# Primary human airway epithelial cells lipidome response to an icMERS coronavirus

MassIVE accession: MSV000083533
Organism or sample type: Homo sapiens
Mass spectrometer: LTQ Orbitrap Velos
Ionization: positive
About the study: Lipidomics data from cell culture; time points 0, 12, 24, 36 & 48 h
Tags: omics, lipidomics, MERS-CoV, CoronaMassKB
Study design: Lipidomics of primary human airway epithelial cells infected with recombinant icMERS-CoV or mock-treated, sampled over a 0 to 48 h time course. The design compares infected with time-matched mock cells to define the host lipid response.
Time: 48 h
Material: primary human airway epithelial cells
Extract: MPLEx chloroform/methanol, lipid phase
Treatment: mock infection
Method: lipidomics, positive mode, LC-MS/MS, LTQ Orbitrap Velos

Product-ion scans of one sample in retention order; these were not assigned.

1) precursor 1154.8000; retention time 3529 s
#m/z | intensidad
666.760 | 13.3
667.965 | 21.3
668.798 | 37.7
790.756 | 11.9
812.720 | 12.9
830.819 | 17.3
992.819 | 78.3
994.052 | 100.0
1038.995 | 12.9
1136.849 | 29.3

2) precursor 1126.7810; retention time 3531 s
#m/z | intensidad
498.496 | 100.0
640.953 | 23.1
764.690 | 24.7
802.967 | 22.3
808.718 | 27.5
870.988 | 36.2
964.978 | 52.2
1039.121 | 28.0
1082.836 | 33.1
1109.024 | 47.3

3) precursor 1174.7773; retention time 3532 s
#m/z | intensidad
1012.813 | 100.0
1013.832 | 27.0

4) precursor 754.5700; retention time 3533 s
#m/z | intensidad
364.285 | 31.0
365.298 | 21.9
390.324 | 68.8
391.303 | 100.0
392.256 | 53.3
574.599 | 95.8
592.631 | 31.2
613.587 | 21.3
711.583 | 16.5
736.634 | 36.8

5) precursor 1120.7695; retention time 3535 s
#m/z | intensidad
378.206 | 20.8
518.528 | 28.6
534.443 | 33.0
633.695 | 21.2
657.682 | 23.9
935.994 | 27.9
958.897 | 72.0
1061.125 | 59.2
1090.983 | 23.5
1103.137 | 100.0

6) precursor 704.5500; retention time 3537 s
#m/z | intensidad
184.073 | 59.5
313.273 | 20.6
314.276 | 34.0
315.279 | 17.0
339.289 | 57.1
340.292 | 100.0
341.295 | 63.1
364.260 | 9.5
365.264 | 14.6
366.266 | 7.8

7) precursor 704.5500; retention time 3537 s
#m/z | intensidad
339.328 | 18.1
340.324 | 29.8
341.319 | 18.5
364.294 | 72.3
365.296 | 100.0
366.298 | 58.1
390.320 | 25.9
391.308 | 40.8
392.306 | 29.5
686.640 | 42.6

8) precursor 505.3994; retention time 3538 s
#m/z | intensidad
151.081 | 7.9
281.166 | 12.9
364.392 | 18.2
417.391 | 10.7
447.434 | 8.7
449.537 | 19.7
469.458 | 11.8
487.512 | 100.0
488.443 | 12.9
497.289 | 8.1

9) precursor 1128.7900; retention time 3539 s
#m/z | intensidad
481.397 | 27.6
499.527 | 21.5
566.697 | 21.4
664.672 | 20.9
708.703 | 26.8
808.688 | 22.7
966.939 | 100.0
1069.192 | 23.7
1091.252 | 27.8
1111.019 | 93.5

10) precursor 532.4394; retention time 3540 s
#m/z | intensidad
207.176 | 11.2
224.157 | 15.5
264.110 | 4.7
326.347 | 32.8
331.210 | 9.9
332.205 | 8.6
346.241 | 4.9
391.292 | 48.5
514.477 | 36.3
515.452 | 100.0

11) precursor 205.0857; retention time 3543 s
#m/z | intensidad
109.045 | 3.7
120.959 | 3.5
149.108 | 100.0
161.119 | 6.5
163.935 | 16.9
177.175 | 10.7
187.114 | 36.5
188.205 | 2.9

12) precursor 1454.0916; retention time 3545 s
#m/z | intensidad
363.282 | 6.6
364.284 | 12.3
390.275 | 34.1
561.533 | 5.9
611.634 | 12.0
702.595 | 34.2
751.767 | 6.2
752.671 | 100.0
950.902 | 15.2
974.928 | 14.6
